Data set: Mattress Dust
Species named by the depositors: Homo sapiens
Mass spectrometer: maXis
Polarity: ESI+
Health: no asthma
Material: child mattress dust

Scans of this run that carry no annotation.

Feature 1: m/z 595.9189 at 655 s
m/z (Th): 569.316; 421.248; 177.115; 166.089; 144.075; 133.085; 102.066
relative abundance: 37; 44; 49; 55; 79; 100; 31

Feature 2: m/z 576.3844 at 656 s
m/z (Th): 576.384; 569.313; 177.117; 144.078
relative abundance: 100; 4; 5; 4

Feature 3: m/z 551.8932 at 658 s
m/z (Th): 525.282; 377.216; 177.111; 166.089; 155.099; 133.089
relative abundance: 42; 45; 93; 38; 58; 100

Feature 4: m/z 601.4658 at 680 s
m/z (Th): 601.464; 599.456
relative abundance: 100; 3

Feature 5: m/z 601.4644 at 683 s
m/z (Th): 601.464
relative abundance: 100

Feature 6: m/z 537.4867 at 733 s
m/z (Th): 199.168; 185.151
relative abundance: 100; 64

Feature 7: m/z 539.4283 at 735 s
m/z (Th): 539.428
relative abundance: 100

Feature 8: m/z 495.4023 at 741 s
m/z (Th): 495.564; 495.400; 494.566
relative abundance: 4; 100; 12
